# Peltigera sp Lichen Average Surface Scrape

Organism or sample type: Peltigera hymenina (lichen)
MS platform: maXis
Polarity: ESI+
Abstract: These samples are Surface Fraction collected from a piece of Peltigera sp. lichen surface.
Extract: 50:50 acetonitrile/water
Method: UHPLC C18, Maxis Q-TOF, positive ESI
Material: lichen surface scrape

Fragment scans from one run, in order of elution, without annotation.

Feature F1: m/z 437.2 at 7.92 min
161.0;6,
173.5;5,
200.2;8,
219.2;6,
239.4;5,
252.7;7,
283.1;8,
318.0;6,
349.1;9,
354.9;5,
356.4;5,
401.0;7,
422.2;5,
437.2;100

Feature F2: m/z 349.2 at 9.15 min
161.1;8,
189.1;9,
192.4;12,
199.0;9,
248.9;9,
254.9;13,
276.9;8,
281.9;9,
291.2;12,
324.4;9,
327.1;11,
334.9;9,
337.9;12,
349.2;100

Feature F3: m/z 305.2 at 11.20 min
94.2;6,
94.4;6,
103.9;6,
123.2;6,
139.5;5,
164.5;6,
172.7;7,
172.9;6,
191.2;6,
200.4;6,
263.9;11,
274.9;6,
305.2;100,
305.4;6

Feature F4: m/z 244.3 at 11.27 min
52.9;8,
106.0;9,
136.6;9,
156.0;10,
163.1;8,
187.0;9,
191.0;14,
195.0;8,
200.6;10,
205.0;10,
213.0;8,
225.5;8,
242.2;8,
244.3;100

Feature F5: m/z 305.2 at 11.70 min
62.2;7,
62.7;6,
114.7;6,
143.3;5,
174.9;5,
177.0;5,
187.6;6,
239.4;5,
256.3;5,
284.2;6,
285.0;6,
303.1;5,
305.2;100,
305.3;19

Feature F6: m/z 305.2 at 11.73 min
97.1;3,
122.1;4,
146.9;3,
205.1;3,
242.8;3,
245.0;3,
247.2;4,
256.3;10,
257.3;3,
272.3;3,
280.9;5,
299.3;4,
305.2;100,
305.3;12

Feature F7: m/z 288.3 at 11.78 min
51.1;10,
90.2;10,
106.1;8,
125.3;11,
173.9;8,
194.3;9,
212.0;11,
235.6;8,
251.6;8,
268.3;15,
269.0;9,
270.3;8,
286.3;15,
288.3;100

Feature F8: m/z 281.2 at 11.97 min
65.5;5,
77.0;6,
132.1;8,
143.0;7,
171.1;12,
172.1;6,
173.1;6,
177.1;6,
182.9;6,
195.1;7,
223.2;7,
223.9;6,
255.0;6,
281.2;100

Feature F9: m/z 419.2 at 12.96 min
99.1;10,
123.1;9,
133.1;10,
163.0;8,
213.2;9,
234.2;8,
301.9;8,
312.1;8,
331.0;9,
352.8;8,
354.3;10,
419.1;9,
419.2;8,
419.2;100

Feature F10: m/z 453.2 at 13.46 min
109.1;9,
121.1;9,
152.0;8,
239.2;8,
250.1;9,
253.2;12,
311.2;11,
312.3;16,
313.3;9,
321.9;10,
405.5;8,
405.6;9,
447.2;10,
453.2;100

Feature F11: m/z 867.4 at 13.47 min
205.5;3,
223.1;3,
226.0;3,
282.8;4,
287.5;3,
352.2;4,
449.0;3,
453.2;100,
454.2;27,
454.3;3,
455.2;17,
832.0;4

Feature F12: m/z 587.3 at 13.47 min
62.4;8,
108.6;7,
125.1;8,
173.1;94,
175.1;11,
175.4;7,
303.1;8,
315.2;7,
436.1;9,
437.0;10,
437.2;100,
438.2;33,
439.2;11,
499.2;8
